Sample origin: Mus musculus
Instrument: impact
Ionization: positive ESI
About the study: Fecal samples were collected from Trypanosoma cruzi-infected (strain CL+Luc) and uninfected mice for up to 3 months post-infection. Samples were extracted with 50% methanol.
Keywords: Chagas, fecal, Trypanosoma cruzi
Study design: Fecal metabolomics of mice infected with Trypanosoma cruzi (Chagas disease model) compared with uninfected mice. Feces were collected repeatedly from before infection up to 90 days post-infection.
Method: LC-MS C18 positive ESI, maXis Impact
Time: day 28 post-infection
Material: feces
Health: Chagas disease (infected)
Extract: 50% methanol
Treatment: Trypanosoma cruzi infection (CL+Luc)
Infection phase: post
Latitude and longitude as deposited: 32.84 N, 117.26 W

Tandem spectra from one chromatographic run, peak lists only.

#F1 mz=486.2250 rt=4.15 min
484.302 704
466.292 155
350.145 198
349.142 853
346.148 260
345.147 999
289.121 277
263.142 896
261.162 317
233.168 851
229.158 160
182.084 399
168.070 568
156.081 182
138.095 512
120.085 462
116.075 242
86.102 429

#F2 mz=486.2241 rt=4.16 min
484.303 855
438.298 228
350.144 180
349.141 769
346.148 215
345.146 999
289.121 201
263.142 930
261.162 281
233.167 728
229.158 200
182.085 353
168.069 464
156.081 268
138.095 465
120.085 446
110.076 180
86.102 410

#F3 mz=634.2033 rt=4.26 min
554.247 67
552.234 31
539.243 25
538.239 91
537.240 297
536.237 999
535.225 56
534.222 154
522.247 36
518.221 31
500.213 22
470.233 25
389.173 22
345.147 186

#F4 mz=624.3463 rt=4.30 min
622.028 39
593.324 34
592.322 94
591.318 319
589.301 32
469.252 82
468.248 367
467.241 594
466.235 999
465.225 64
464.219 67
438.204 38
394.215 46
374.181 32
373.177 130
344.175 96
343.167 101
301.156 22

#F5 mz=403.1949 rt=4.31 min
403.196 868
401.270 42
401.240 34
357.207 32
345.190 96
333.181 39
332.180 195
331.175 999
273.172 149
159.120 40
157.110 43
145.105 35
136.081 32
130.069 37
121.070 31
120.087 39
86.102 43
84.087 34

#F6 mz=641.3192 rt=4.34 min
641.319 122
639.304 71
542.255 58
522.246 21
516.233 23
514.221 40
474.253 21
473.249 162
472.245 482
471.237 84
470.230 96
412.225 33
348.163 31
347.160 181
346.152 396
345.147 999
329.150 27
287.141 24

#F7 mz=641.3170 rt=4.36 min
641.318 87
639.302 74
542.252 48
522.244 20
515.227 25
514.220 41
473.249 121
472.245 356
471.236 79
470.229 80
412.224 27
348.167 28
347.160 145
346.152 362
345.147 999
287.141 25

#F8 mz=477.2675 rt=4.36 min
477.269 999
451.167 27
433.157 29
407.242 18
406.251 186
405.247 716
399.124 28
369.196 47
352.188 18
351.188 84
344.177 20
333.174 23
325.151 26
247.088 47
229.076 22
187.149 19
126.095 29
124.081 27

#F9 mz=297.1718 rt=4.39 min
287.121 141
286.170 163
285.162 999
283.147 291
271.145 192
270.136 219
269.128 196
225.141 256
212.132 171
211.127 596
180.105 154
164.075 445
136.080 332
126.096 327
125.088 323
124.080 644
110.064 280
96.086 169

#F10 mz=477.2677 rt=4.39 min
477.268 999
475.261 27
451.165 32
407.256 28
406.251 173
405.248 775
369.197 111
355.131 27
353.118 28
352.188 26
351.186 116
343.165 45
333.173 49
247.089 44
229.082 27
156.081 28
126.028 28
86.101 32

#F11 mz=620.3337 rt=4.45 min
592.322 118
591.319 368
589.303 102
520.273 211
502.261 151
484.251 174
472.284 184
468.250 339
467.242 508
466.236 999
465.227 144
464.220 155
454.272 214
395.259 105
373.178 415
277.194 210
206.121 270
148.009 150

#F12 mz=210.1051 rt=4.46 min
191.063 428
184.974 127
174.988 304
174.093 414
173.054 186
154.079 999
151.032 335
149.065 230
145.074 195
145.033 334
133.021 525
131.005 167
125.058 192
117.038 226
115.011 487
112.996 311
89.043 123
84.965 132

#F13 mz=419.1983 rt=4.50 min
419.198 999
417.337 130
417.212 454
416.338 221
348.178 156
347.175 748
345.191 993
308.147 111
307.144 398
295.146 110
289.133 324
273.170 386
249.104 501
209.071 130
191.064 184
173.054 140
167.077 106
133.026 101

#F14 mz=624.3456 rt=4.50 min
593.331 77
592.320 80
591.317 262
590.304 137
589.302 285
499.268 102
497.250 87
496.245 94
468.249 266
467.239 285
466.234 846
465.225 473
464.219 482
421.237 63
374.181 251
373.177 999
348.208 71
299.141 113

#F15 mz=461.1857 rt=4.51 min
461.184 999
459.283 157
459.236 126
393.160 104
384.152 160
373.148 183
372.153 114
364.144 222
323.098 127
314.107 103
307.098 113
304.194 226
152.059 98
137.065 167
136.067 128
130.055 105
120.086 133
84.049 82

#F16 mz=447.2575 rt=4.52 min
447.259 999
445.258 60
406.308 35
376.239 233
375.237 924
369.196 36
351.186 47
293.215 53
253.194 70
156.079 69
151.116 39
140.111 97
137.063 42
136.067 43
134.031 57
133.035 43
124.079 125
110.077 117

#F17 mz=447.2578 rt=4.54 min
447.258 976
445.256 38
376.241 214
375.237 999
351.188 25
317.195 23
279.236 23
253.195 36
156.082 39
140.111 73
134.031 53
124.080 82
110.075 61

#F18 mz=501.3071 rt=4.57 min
363.157 167
346.148 81
345.147 371
337.253 62
303.137 61
274.167 113
273.162 545
246.171 171
245.167 999
229.157 137
218.177 69
217.173 547
134.101 156
132.087 95
126.026 59
116.075 219
98.101 239
86.102 60

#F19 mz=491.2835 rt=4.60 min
491.283 999
489.320 42
420.267 155
419.263 678
387.209 34
370.203 22
369.198 99
367.177 19
352.192 18
351.187 94
333.176 31
330.206 24
261.164 27
247.088 22
233.167 39
209.138 19
149.100 23
120.084 24

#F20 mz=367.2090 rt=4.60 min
367.212 999
365.193 99
337.122 114
263.084 147
245.119 66
229.134 71
215.072 55
175.074 67
163.076 62
159.123 89
152.077 64
133.104 86
131.054 110
129.076 60
124.083 59
120.088 59
119.091 62
81.076 62

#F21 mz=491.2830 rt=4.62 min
491.284 999
489.318 29
421.271 23
420.265 162
419.263 711
369.197 58
368.140 20
367.130 24
361.223 15
351.185 57
312.195 15
261.161 16
247.089 15
233.168 28
149.100 19
120.084 22
116.075 16
86.102 15

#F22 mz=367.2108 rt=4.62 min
367.211 999
365.215 116
351.180 68
347.221 58
339.133 92
263.089 85
243.112 58
210.152 73
201.162 66
187.148 65
159.120 91
145.104 74
135.083 64
131.053 70
126.026 69
120.086 66
107.092 100
105.076 73

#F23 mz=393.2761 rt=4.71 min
391.215 480
377.231 735
375.266 999
357.255 894
328.230 852
271.172 980
243.178 815
225.166 543
201.094 899
187.117 529
175.080 519
173.099 692
169.106 749
151.079 650
147.085 699
145.105 516
121.105 672
109.105 530

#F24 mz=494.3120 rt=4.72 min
492.287 216
491.282 475
419.264 452
412.285 192
376.215 358
349.171 197
331.212 184
330.207 546
313.191 393
312.198 999
304.193 299
288.169 268
287.168 961
277.219 219
258.188 609
245.156 659
161.063 195
134.066 192

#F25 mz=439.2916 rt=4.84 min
439.290 127
437.243 74
379.214 103
371.210 81
351.087 188
308.069 289
278.184 80
277.183 402
250.146 71
249.185 73
177.056 107
138.068 77
137.064 665
132.078 102
131.074 999
123.048 424
103.081 216
85.033 232

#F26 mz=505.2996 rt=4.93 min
505.300 999
503.303 42
502.318 12
502.276 10
489.370 11
489.322 10
448.300 13
447.293 63
435.285 18
434.282 101
433.278 485
411.249 14
375.237 15
356.267 11
355.265 27
351.185 10
121.106 13
120.084 11

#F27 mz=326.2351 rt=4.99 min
177.130 433
159.121 387
153.131 262
151.115 293
149.136 452
135.121 500
135.087 191
133.106 918
132.106 795
131.089 231
117.075 200
109.069 133
107.090 342
105.074 249
93.075 454
91.059 207
86.102 999
79.060 174

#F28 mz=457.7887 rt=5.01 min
456.244 38
447.243 97
445.204 70
431.265 120
429.231 62
427.194 36
413.252 35
390.256 114
389.254 999
387.238 39
355.266 148
351.188 35
339.139 38
337.121 58
159.122 58
149.101 104
131.074 49
109.106 50

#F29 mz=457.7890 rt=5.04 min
448.251 59
447.244 70
445.204 46
431.267 74
429.235 40
390.253 99
389.253 999
355.268 111
351.189 38
337.259 42
159.121 90
149.101 204
147.121 52
135.121 63
131.075 55
121.104 49
107.089 37
95.091 41

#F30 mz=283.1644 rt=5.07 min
271.124 126
269.107 114
233.132 331
224.128 999
215.122 693
206.117 460
200.117 171
197.111 140
196.114 155
187.110 249
178.101 121
161.136 101
159.121 267
157.104 118
145.105 139
131.090 94
105.074 186
95.091 116

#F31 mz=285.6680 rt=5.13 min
233.133 280
224.128 999
223.120 89
215.123 736
206.119 340
200.118 144
197.110 105
196.098 134
187.110 132
161.135 105
159.121 172
147.121 101
145.106 123
133.106 122
119.089 113
107.091 96
105.074 94
95.091 121

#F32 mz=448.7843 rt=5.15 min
447.244 999
446.280 67
445.229 130
430.235 97
429.233 335
411.223 91
373.275 56
356.269 77
355.266 261
337.255 55
195.142 44
173.137 49
161.136 53
159.121 122
147.121 58
145.105 55
135.121 56
133.105 59

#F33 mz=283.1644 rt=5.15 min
271.126 101
269.109 92
233.133 255
224.129 999
215.123 712
206.118 374
203.104 99
200.117 124
197.112 144
196.098 145
187.109 114
159.120 222
147.122 88
133.106 92
121.106 91
107.091 96
105.074 119
95.090 183

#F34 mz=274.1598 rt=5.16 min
233.134 199
224.128 999
215.123 616
206.120 500
196.100 186
190.097 166
161.136 170
159.121 254
157.107 145
147.122 241
145.105 266
133.104 275
131.089 151
121.106 158
107.090 176
105.075 256
95.091 277
81.075 146

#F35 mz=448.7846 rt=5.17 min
447.244 999
446.276 119
437.278 53
430.237 103
429.234 328
411.223 108
410.261 54
373.275 58
356.270 88
355.266 291
253.195 55
195.141 54
161.137 65
159.120 120
147.120 60
140.110 75
133.105 62
124.080 117

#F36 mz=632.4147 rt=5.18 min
632.414 999
483.267 67
466.255 78
465.254 262
448.247 124
447.243 417
446.284 48
429.234 180
419.266 72
411.224 49
410.259 70
391.287 50
373.276 173
356.269 147
355.266 569
337.255 82
161.136 63
159.120 63

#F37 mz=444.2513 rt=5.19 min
444.252 154
429.234 75
411.225 33
355.265 68
279.174 63
252.182 64
251.179 467
235.148 70
207.153 191
159.121 38
148.064 52
147.120 32
140.111 137
139.098 104
138.096 999
130.054 65
124.080 96
122.065 178

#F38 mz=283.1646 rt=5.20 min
271.126 87
269.108 106
233.134 287
224.128 999
215.123 851
206.118 454
203.106 101
200.117 133
197.111 129
190.097 89
187.109 98
159.121 199
147.121 86
145.106 101
119.090 99
107.091 95
98.980 80
95.091 107

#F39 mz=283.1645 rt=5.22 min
233.135 230
224.128 999
215.123 952
206.118 515
200.117 196
197.111 152
196.099 105
187.110 135
181.094 137
161.136 119
159.122 209
145.104 112
133.105 141
131.090 129
107.090 194
105.075 138
95.090 113
93.074 117

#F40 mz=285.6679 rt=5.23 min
269.108 91
233.134 292
224.128 999
215.123 819
206.118 310
203.107 106
200.117 169
197.113 115
196.098 137
190.096 104
187.108 98
161.136 103
159.122 173
145.106 90
133.106 122
105.074 92
95.089 92
93.075 95

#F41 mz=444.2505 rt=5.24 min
444.253 234
441.287 130
429.235 153
355.262 123
335.190 104
251.179 510
235.149 112
207.153 133
161.136 100
159.121 150
147.120 103
145.106 103
140.111 210
139.099 115
138.095 999
130.055 110
122.064 249
120.087 119

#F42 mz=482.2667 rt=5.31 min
354.206 95
353.202 675
336.195 163
335.192 999
318.186 43
317.182 282
290.197 47
289.194 222
279.175 39
245.166 50
241.158 41
188.148 91
177.112 40
176.111 253
169.137 62
160.081 34
158.100 80
86.102 47

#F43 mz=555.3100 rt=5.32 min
555.311 999
553.296 121
513.355 49
511.208 49
455.307 54
334.211 57
333.208 175
277.093 109
231.180 57
203.185 48
189.167 95
183.069 63
144.105 115
133.106 107
130.091 60
130.055 206
122.030 56
85.034 107

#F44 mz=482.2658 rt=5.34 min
463.318 25
354.206 120
353.202 629
337.187 21
336.195 165
335.192 999
318.186 39
317.182 277
289.193 66
241.159 71
188.146 27
176.111 92
169.173 48
158.099 37
86.101 24

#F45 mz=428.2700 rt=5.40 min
411.223 129
373.276 155
356.269 263
355.266 999
337.255 49
325.243 56
287.224 121
247.170 58
245.156 62
213.167 81
199.151 56
161.135 48
159.121 65
147.121 74
145.106 57
133.105 50
107.090 50
85.033 115

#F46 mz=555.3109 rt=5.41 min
555.312 999
426.272 47
334.211 49
333.209 207
274.113 69
243.148 38
231.177 39
203.183 44
189.167 71
183.069 40
164.041 67
148.101 40
144.106 106
133.105 57
130.091 124
122.031 60
119.090 48
85.034 186

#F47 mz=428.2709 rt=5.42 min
411.223 122
373.276 113
356.269 235
355.265 999
325.240 70
287.224 119
247.172 52
213.167 79
173.137 48
161.137 64
159.121 62
147.120 71
135.122 74
133.105 69
109.106 51
107.089 50
105.076 49
85.034 219

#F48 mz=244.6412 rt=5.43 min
224.128 999
215.124 279
206.118 301
203.063 246
197.109 272
196.097 254
183.091 262
176.082 235
175.032 243
170.081 410
169.074 345
159.123 315
145.106 461
133.107 256
107.090 341
105.074 578
97.972 505
91.060 259

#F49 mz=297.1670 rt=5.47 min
280.267 51
249.102 67
232.139 59
209.077 67
203.115 248
191.063 75
174.095 299
163.079 70
160.064 68
154.079 206
153.072 60
145.075 78
134.064 63
125.058 75
124.052 81
123.048 999
115.009 57
95.090 54

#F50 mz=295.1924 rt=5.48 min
277.181 47
249.187 41
232.136 49
224.127 62
209.073 37
203.115 180
191.062 62
174.095 144
163.079 81
154.080 81
153.071 54
149.064 37
137.064 50
124.052 51
123.048 999
105.075 41
93.076 38
83.090 33

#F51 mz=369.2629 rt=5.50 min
369.263 999
367.255 44
355.264 189
254.206 25
247.170 38
245.157 23
213.167 26
185.133 22
173.136 24
171.121 24
161.137 23
159.119 36
157.104 30
147.122 40
145.106 22
133.105 44
119.089 26
81.077 25

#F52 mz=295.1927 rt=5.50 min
277.182 58
233.129 51
232.135 79
224.128 54
203.116 142
191.062 51
174.095 173
163.079 95
154.079 120
149.063 43
145.072 41
137.064 75
134.064 40
124.052 54
123.049 999
107.089 47
105.075 51
95.090 52

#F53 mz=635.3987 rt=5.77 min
635.399 999
565.385 10
564.380 62
563.377 189
536.234 7
337.239 9

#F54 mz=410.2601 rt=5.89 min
355.266 999
337.259 358
310.262 213
309.261 824
215.183 384
213.164 236
201.168 229
199.151 362
173.136 313
163.152 239
161.136 386
159.120 292
149.138 254
147.121 447
145.105 370
133.105 318
109.106 234
107.091 261

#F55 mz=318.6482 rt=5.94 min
300.043 148
282.031 999
264.021 635
256.052 198
246.011 217
240.024 129
238.042 260
222.010 270
220.030 247
210.048 257
204.001 253
202.021 126
147.122 122
145.106 223
135.120 129
131.090 110
105.075 168
95.091 120

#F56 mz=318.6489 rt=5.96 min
300.044 124
282.031 999
264.022 453
256.051 256
246.009 323
240.023 169
238.041 269
222.010 312
220.031 249
210.047 170
204.002 293
202.022 154
192.036 145
159.120 211
147.121 160
145.106 155
133.106 131
95.090 116

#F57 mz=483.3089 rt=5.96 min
483.309 999
481.287 81
467.211 95
465.306 25
435.250 35
408.196 35
354.204 25
353.203 97
336.193 34
335.190 134
333.244 83
317.178 34
299.142 26
209.122 36
189.133 25
151.080 30
149.100 58
121.107 21

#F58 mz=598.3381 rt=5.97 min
463.269 39
462.268 154
356.269 205
355.265 778
337.256 123
311.142 45
297.126 38
245.155 66
227.145 30
209.068 107
208.064 941
199.155 39
191.057 56
190.054 605
163.062 126
162.059 999
159.121 31
146.064 456

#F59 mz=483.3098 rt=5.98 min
483.310 999
481.295 79
468.210 42
467.207 193
465.298 30
435.249 35
408.195 31
354.207 28
353.201 139
343.132 42
336.197 33
335.191 194
333.243 75
317.181 49
299.141 59
209.119 32
189.130 28
149.100 94

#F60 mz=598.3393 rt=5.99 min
463.269 47
462.268 121
356.269 199
355.266 668
337.256 101
319.245 40
245.158 56
213.166 34
209.067 107
208.064 859
191.058 69
190.053 523
163.062 71
162.059 999
159.121 39
147.120 34
147.068 37
146.064 255

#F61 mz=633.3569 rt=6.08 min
633.359 999
631.389 47
564.378 132
563.375 343
548.354 69
536.235 138
411.253 85
374.225 61
274.116 60
242.139 46
183.067 50
157.105 45
144.106 92
131.077 82
130.091 120
123.049 45
122.031 61
85.033 123

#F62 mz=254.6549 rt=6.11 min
239.100 385
225.136 999
217.078 425
177.089 435
170.081 598
147.122 504
143.060 480
136.052 405
130.051 521
123.045 370
119.091 511
109.106 627
107.090 784
105.074 566
95.091 587
93.075 683
91.059 401
81.076 435

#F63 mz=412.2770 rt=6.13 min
395.228 121
358.284 291
357.282 999
275.206 122
261.188 82
247.173 158
221.156 88
215.184 152
175.153 84
161.137 147
149.137 121
147.121 139
135.122 154
133.106 116
121.106 105
119.090 80
109.106 86
107.091 90

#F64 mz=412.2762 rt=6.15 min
395.229 127
358.285 246
357.282 999
275.204 92
261.188 82
247.172 96
215.183 103
201.167 81
195.143 110
163.154 81
161.137 158
149.136 104
147.122 165
135.121 176
133.106 114
121.106 87
109.106 87
107.090 80

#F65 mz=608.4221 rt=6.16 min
468.274 44
467.271 158
465.255 50
450.264 108
449.260 416
448.248 52
447.243 224
432.253 53
431.249 180
429.235 67
413.239 39
402.264 44
359.287 40
358.285 300
357.282 999
339.271 44
247.173 44
215.183 40

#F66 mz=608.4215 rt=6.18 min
468.272 47
467.270 147
465.253 55
450.262 109
449.259 367
448.247 62
447.243 256
432.252 49
431.249 174
429.234 80
413.240 52
411.268 50
410.261 39
402.263 45
359.287 40
358.285 283
357.281 999
339.271 46

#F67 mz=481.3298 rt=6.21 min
481.330 999
479.284 12
463.314 15
450.259 29
449.264 14
438.269 14
437.268 54
432.255 31
431.250 16
414.242 15
398.275 24
397.272 90
341.209 26
313.217 33
307.285 80
306.282 169
191.109 20
149.099 25

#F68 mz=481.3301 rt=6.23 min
481.330 999
479.274 19
463.320 13
450.264 25
449.255 17
438.268 20
437.265 59
432.251 22
431.250 15
413.238 11
398.277 23
397.273 70
341.213 15
313.215 27
307.285 53
306.282 135
184.078 22
149.101 19

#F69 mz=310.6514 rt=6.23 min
284.048 137
267.039 106
266.036 999
248.026 654
240.058 224
238.042 389
230.016 294
222.048 235
220.032 332
204.037 148
202.021 250
199.152 106
186.027 192
184.012 113
159.119 107
147.122 146
145.105 119
119.090 102

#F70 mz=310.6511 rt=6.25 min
284.047 118
266.036 999
248.026 563
240.057 293
239.182 87
238.042 419
230.015 305
222.047 220
220.031 292
204.036 173
202.021 230
186.026 165
184.011 87
159.121 129
147.120 101
145.105 184
123.049 117
105.075 109

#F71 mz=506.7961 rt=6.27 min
465.255 132
449.260 237
447.240 208
431.246 122
429.230 140
413.236 110
358.284 154
357.281 532
356.269 268
355.264 999
311.155 129
302.150 120
284.048 138
267.039 114
266.036 882
248.026 480
247.172 170
230.017 187

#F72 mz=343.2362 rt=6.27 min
336.195 378
335.190 999
325.221 174
316.724 172
316.222 351
302.224 312
247.089 212
217.078 217
195.116 161
149.136 153
135.120 266
133.104 225
123.120 157
121.107 317
119.087 159
109.105 223
107.091 192
95.091 658

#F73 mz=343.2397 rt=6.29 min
336.197 235
335.195 999
325.719 172
325.223 583
325.183 174
247.088 407
229.077 231
177.105 353
173.139 207
171.122 224
149.139 174
143.088 181
133.106 233
95.091 342
93.076 318

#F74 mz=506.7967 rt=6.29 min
505.287 128
465.254 154
449.254 236
447.241 170
431.244 135
429.228 178
413.240 127
411.224 134
357.280 489
356.271 241
355.265 999
311.151 112
284.048 150
267.040 133
266.036 867
248.028 490
230.016 115
133.105 115
